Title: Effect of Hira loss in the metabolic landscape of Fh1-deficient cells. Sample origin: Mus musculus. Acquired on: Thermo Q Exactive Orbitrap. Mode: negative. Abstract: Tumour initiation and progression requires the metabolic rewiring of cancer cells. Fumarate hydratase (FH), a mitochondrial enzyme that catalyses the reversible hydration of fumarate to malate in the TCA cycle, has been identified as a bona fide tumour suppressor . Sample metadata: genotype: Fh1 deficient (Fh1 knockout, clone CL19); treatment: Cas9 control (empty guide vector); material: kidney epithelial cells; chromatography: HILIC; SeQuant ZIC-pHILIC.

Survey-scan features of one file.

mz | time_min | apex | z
317.083 | 1.68 | 2.2e5 | -
175.062 | 1.68 | 1.9e5 | -
146.083 | 1.68 | 1.9e5 | -
244.130 | 1.68 | 1.7e5 | -
255.088 | 1.68 | 1.5e5 | -
254.081 | 1.68 | 1.2e5 | -
231.051 | 1.68 | 9.8e4 | -
78.959 | 1.68 | 9.5e4 | -
187.007 | 1.69 | 8.0e5 | -
281.100 | 1.69 | 6.9e5 | -
141.075 | 1.69 | 3.9e5 | -
322.078 | 1.69 | 2.6e5 | -
219.102 | 1.69 | 1.3e5 | -
392.070 | 1.69 | 1.2e5 | -
118.918 | 1.69 | 1.2e5 | -
298.030 | 1.69 | 1.0e5 | -
300.028 | 1.69 | 9.8e4 | -
826.561 | 1.69 | 9.6e4 | -
97.030 | 1.69 | 9.5e4 | -
328.141 | 1.69 | 7.7e4 | -
159.067 | 1.71 | 4.1e5 | -
102.056 | 1.71 | 3.4e5 | -
201.041 | 1.71 | 2.1e5 | -
222.792 | 1.71 | 1.5e5 | -
169.850 | 1.71 | 1.5e5 | -
99.056 | 1.71 | 1.3e5 | -
268.740 | 1.71 | 1.3e5 | -
290.091 | 1.71 | 1.2e5 | -
110.072 | 1.71 | 1.1e5 | -
485.141 | 1.71 | 8.5e4 | -
308.058 | 1.71 | 8.2e4 | -
228.052 | 1.71 | 7.8e4 | -
227.072 | 1.71 | 7.1e4 | -
155.083 | 1.71 | 6.9e4 | -
353.050 | 1.73 | 9.0e5 | 1
96.970 | 1.73 | 6.8e5 | -
123.902 | 1.73 | 4.8e5 | -
105.936 | 1.73 | 1.7e5 | -
125.900 | 1.73 | 1.5e5 | -
256.087 | 1.73 | 1.3e5 | -
145.014 | 1.73 | 1.2e5 | -
107.934 | 1.73 | 9.7e4 | -
196.073 | 1.73 | 9.3e4 | -
220.793 | 1.73 | 9.2e4 | -
148.034 | 1.73 | 8.4e4 | -
117.056 | 1.73 | 8.3e4 | -
120.046 | 1.73 | 8.2e4 | -
252.088 | 1.73 | 8.2e4 | -
192.034 | 1.75 | 2.9e5 | -
144.067 | 1.75 | 2.0e5 | -
266.741 | 1.75 | 1.7e5 | -
111.009 | 1.75 | 1.4e5 | -
140.920 | 1.75 | 1.2e5 | -
167.054 | 1.75 | 1.2e5 | -
100.041 | 1.75 | 1.1e5 | -
140.036 | 1.75 | 8.7e4 | -
141.056 | 1.75 | 8.6e4 | -
199.073 | 1.75 | 8.5e4 | -
83.014 | 1.75 | 7.0e4 | -
105.961 | 1.77 | 4.7e5 | -
174.077 | 1.77 | 1.6e5 | -
158.054 | 1.77 | 8.3e4 | -
158.046 | 1.77 | 7.5e4 | -
136.992 | 1.79 | 4.1e5 | -
203.104 | 1.79 | 1.9e5 | -
272.115 | 1.79 | 1.4e5 | -
143.916 | 1.79 | 1.4e5 | -
224.791 | 1.79 | 1.2e5 | -
162.023 | 1.79 | 8.6e4 | -
214.060 | 1.79 | 8.4e4 | -
176.818 | 1.79 | 7.6e4 | -
173.093 | 1.79 | 7.3e4 | -
78.919 | 1.81 | 1.8e5 | -
184.109 | 1.81 | 1.3e5 | -
204.088 | 1.81 | 7.6e4 | -
155.002 | 1.81 | 7.4e4 | -
160.062 | 1.83 | 5.3e5 | 1
130.051 | 1.83 | 3.4e5 | -
216.088 | 1.83 | 3.1e5 | -
170.102 | 1.83 | 2.7e5 | -
80.917 | 1.83 | 2.1e5 | -
343.064 | 1.83 | 1.1e5 | -
96.978 | 1.83 | 1.1e5 | -
178.816 | 1.83 | 8.7e4 | -
141.003 | 1.83 | 8.2e4 | -
247.083 | 1.83 | 7.0e4 | -
168.059 | 1.83 | 7.0e4 | -
213.056 | 1.85 | 4.7e5 | -
146.046 | 1.85 | 4.5e5 | -
164.036 | 1.85 | 2.9e5 | -
127.051 | 1.85 | 1.2e5 | -
127.898 | 1.85 | 8.1e4 | -
171.078 | 1.85 | 7.1e4 | -
118.051 | 1.87 | 5.3e5 | -
125.900 | 1.87 | 1.5e5 | -
219.165 | 1.87 | 9.6e4 | -
74.025 | 1.87 | 7.9e4 | -
154.037 | 1.89 | 3.0e5 | -
167.054 | 1.89 | 9.7e4 | -
129.033 | 1.89 | 8.8e4 | -
155.072 | 1.91 | 1.3e5 | -
181.072 | 1.91 | 9.8e4 | -
355.099 | 1.91 | 7.1e4 | -
752.559 | 1.91 | 7.0e4 | -
198.861 | 1.91 | 7.0e4 | -
76.012 | 1.93 | 7.4e5 | -
75.011 | 1.93 | 2.1e5 | -
154.064 | 1.93 | 1.7e5 | -
142.917 | 1.93 | 1.3e5 | -
112.041 | 1.93 | 1.2e5 | -
116.035 | 1.93 | 9.0e4 | -
217.083 | 1.95 | 9.6e5 | 1
173.958 | 1.95 | 1.6e5 | -
92.022 | 1.95 | 1.2e5 | -
167.852 | 1.95 | 1.1e5 | -
114.056 | 1.95 | 8.0e4 | -
103.999 | 1.97 | 7.7e5 | -
203.002 | 1.97 | 1.4e5 | -
232.925 | 1.97 | 8.4e4 | -
76.988 | 1.97 | 7.8e4 | -
154.948 | 2.00 | 2.1e5 | -
125.900 | 2.00 | 1.4e5 | -
174.955 | 2.02 | 8.6e4 | -
221.151 | 2.02 | 8.2e4 | -
93.001 | 2.02 | 7.9e4 | -
357.049 | 2.04 | 4.9e5 | -
125.900 | 2.08 | 8.1e4 | -
141.924 | 2.10 | 7.1e4 | -
172.992 | 2.14 | 2.8e5 | -
96.009 | 2.14 | 1.4e5 | -
108.996 | 2.16 | 3.3e5 | -
149.097 | 2.16 | 1.1e5 | -
169.066 | 2.16 | 8.1e4 | -
358.050 | 2.16 | 8.0e4 | -
171.020 | 2.16 | 7.4e4 | -
187.073 | 2.16 | 7.0e4 | -
207.103 | 2.18 | 1.6e5 | -
128.036 | 2.20 | 7.2e5 | 1
75.026 | 2.24 | 1.7e5 | -
75.016 | 2.24 | 1.0e5 | -
87.045 | 2.26 | 9.9e5 | -
194.906 | 2.26 | 2.3e5 | -
74.991 | 2.26 | 1.6e5 | -
244.171 | 2.26 | 8.4e4 | -
75.025 | 2.28 | 1.4e5 | -
75.011 | 2.29 | 5.4e5 | -
98.949 | 2.29 | 1.7e5 | -
126.905 | 2.31 | 7.9e4 | -
235.954 | 2.33 | 7.8e4 | -
241.218 | 2.33 | 7.5e4 | -
166.041 | 2.33 | 7.3e4 | -
188.987 | 2.37 | 8.5e5 | -
105.990 | 2.39 | 1.4e5 | -
279.234 | 2.39 | 9.0e4 | -
269.249 | 2.39 | 7.9e4 | -
283.265 | 2.41 | 5.8e5 | -
185.155 | 2.41 | 2.1e5 | -
219.171 | 2.43 | 2.5e5 | -
207.013 | 2.43 | 1.7e5 | -
93.009 | 2.43 | 1.3e5 | -
108.022 | 2.43 | 8.6e4 | -
133.066 | 2.45 | 1.3e5 | -
114.936 | 2.45 | 1.3e5 | -
282.253 | 2.45 | 1.2e5 | -
194.083 | 2.45 | 9.6e4 | -
444.200 | 2.47 | 4.9e5 | -
330.172 | 2.47 | 1.1e5 | -
185.119 | 2.47 | 8.9e4 | -
208.098 | 2.47 | 8.2e4 | -
180.034 | 2.47 | 7.4e4 | -
171.103 | 2.49 | 3.8e5 | -
189.132 | 2.49 | 2.1e5 | -
86.000 | 2.49 | 1.8e5 | -
163.062 | 2.49 | 1.7e5 | -
164.083 | 2.49 | 1.7e5 | -
418.188 | 2.49 | 1.7e5 | -
284.268 | 2.49 | 1.4e5 | -
211.098 | 2.49 | 1.1e5 | -
177.092 | 2.49 | 1.1e5 | -
297.244 | 2.49 | 9.9e4 | -
199.134 | 2.49 | 9.6e4 | -
250.124 | 2.49 | 6.9e4 | -
138.020 | 2.51 | 9.5e5 | -
73.029 | 2.51 | 4.3e5 | -
256.237 | 2.51 | 2.7e5 | -
141.067 | 2.51 | 2.6e5 | -
307.167 | 2.51 | 2.2e5 | -
449.179 | 2.51 | 1.8e5 | -
805.581 | 2.51 | 1.7e5 | -
830.592 | 2.51 | 1.3e5 | -
199.007 | 2.51 | 1.3e5 | -
125.900 | 2.51 | 1.2e5 | -
356.172 | 2.51 | 1.1e5 | -
98.967 | 2.51 | 9.3e4 | -
716.526 | 2.51 | 8.7e4 | -
871.592 | 2.51 | 8.3e4 | -
314.940 | 2.51 | 7.3e4 | -
135.971 | 2.53 | 8.2e5 | -
269.104 | 2.53 | 8.1e5 | -
342.135 | 2.53 | 3.4e5 | -
